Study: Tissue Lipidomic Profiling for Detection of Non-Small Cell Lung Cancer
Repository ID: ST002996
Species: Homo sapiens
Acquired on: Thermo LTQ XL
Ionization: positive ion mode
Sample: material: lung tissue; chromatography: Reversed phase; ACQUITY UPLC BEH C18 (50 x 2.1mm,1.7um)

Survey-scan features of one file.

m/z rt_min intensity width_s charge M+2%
720.651 14.16 1.4e6 6 - -
591.496 14.16 1.3e6 8 - -
686.638 14.16 1.2e6 8 - -
864.672 14.16 1.1e6 6 - -
891.705 14.16 9.8e5 8 1 -
692.703 14.16 8.8e5 6 - -
429.405 14.16 7.8e5 13 - -
896.740 14.16 7.7e5 7 - -
266.173 14.16 7.1e5 9 - -
846.292 14.18 1.1e7 6 - -
847.293 14.18 9.4e6 6 1 44
656.631 14.18 5.1e6 7 1 -
205.068 14.18 3.7e6 6 - -
452.322 14.18 3.4e6 195 - -
422.303 14.18 2.4e6 12 1 -
381.079 14.18 2.3e6 9 - -
806.554 14.18 2.0e6 14 1 -
917.720 14.18 1.5e6 8 1 -
665.663 14.18 1.2e6 5 - -
943.735 14.18 9.6e5 8 1 -
948.740 14.18 7.6e5 7 - -
795.628 14.20 8.0e6 5 1 23
817.610 14.20 7.9e6 5 1 -
888.668 14.20 4.9e6 7 1 14
814.660 14.20 3.7e6 10 1 -
442.400 14.20 1.7e6 10 - -
833.583 14.20 1.6e6 5 1 -
762.632 14.20 1.4e6 8 1 -
197.081 14.20 1.3e6 5 - -
932.746 14.20 8.0e5 5 - -
336.326 14.20 7.9e5 23 - -
987.760 14.20 7.3e5 7 - -
831.731 14.22 1.2e7 6 1 17
922.725 14.22 5.6e6 6 1 -
660.626 14.22 4.2e6 5 - -
869.750 14.22 3.0e6 6 1 -
894.688 14.22 1.3e6 8 1 -
565.567 14.22 8.4e5 12 1 -
297.241 14.22 7.4e5 17 - -
912.766 14.23 2.6e6 12 1 -
736.645 14.23 2.3e6 7 1 -
865.713 14.25 8.7e6 6 1 17
102.092 14.25 5.0e6 121 - -
699.595 14.25 4.9e6 13 1 20
1002.778 14.25 2.3e6 9 1 -
682.669 14.25 1.5e6 7 1 -
762.660 14.25 1.5e6 6 - -
445.120 14.25 1.4e6 7 - -
1052.788 14.25 1.4e6 9 - -
881.684 14.25 1.2e6 10 1 -
355.070 14.25 1.1e6 7 - -
720.687 14.25 1.1e6 8 - -
184.073 14.27 3.8e6 7 - -
627.535 14.27 1.3e6 15 - -
167.013 14.27 9.8e5 67 - -
252.268 14.27 9.5e5 5 - -
856.679 14.29 8.5e6 6 1 19
162.659 14.29 4.6e6 6 - -
282.279 14.29 4.5e6 7 1 -
651.109 14.29 2.5e6 6 - -
740.522 14.29 2.5e6 6 - -
675.634 14.29 2.2e6 8 - -
158.156 14.29 2.2e6 6 - -
651.575 14.29 1.7e6 6 - -
788.674 14.29 1.7e6 6 - -
602.624 14.29 1.7e6 8 1 -
162.909 14.29 1.6e6 5 - -
339.289 14.29 1.4e6 9 - -
158.407 14.29 1.2e6 5 - -
708.697 14.31 1.1e7 8 1 11
361.274 14.31 1.9e6 6 - -
694.681 14.31 1.8e6 8 - -
766.539 14.31 1.8e6 5 - -
988.770 14.31 1.5e6 6 - -
735.735 14.31 1.4e6 8 1 -
723.733 14.31 1.3e6 6 - -
308.295 14.31 1.0e6 5 - -
771.718 14.33 8.6e6 9 1 17
1028.788 14.33 4.4e6 6 1 28
962.755 14.33 3.3e6 5 1 -
1054.804 14.33 2.5e6 9 1 22
575.502 14.33 2.2e6 6 - -
577.519 14.33 2.1e6 7 1 -
804.646 14.33 1.6e6 5 - -
601.519 14.33 1.5e6 7 1 -
337.274 14.33 1.5e6 6 - -
712.681 14.33 1.3e6 6 1 -
938.782 14.33 1.2e6 7 1 -
551.503 14.33 8.8e5 9 - -
852.644 14.35 3.6e6 3 1 -
908.746 14.35 1.7e6 6 1 -
689.643 14.35 1.6e6 5 - -
603.535 14.35 1.6e6 10 - -
1055.965 14.35 1.5e6 9 - -
1014.741 14.35 1.1e6 9 1 -
906.773 14.35 8.1e5 13 1 -
840.728 14.37 4.9e6 6 1 19
856.714 14.37 3.1e6 6 1 -
940.796 14.37 8.1e5 28 - -
678.675 14.39 8.8e6 6 1 12
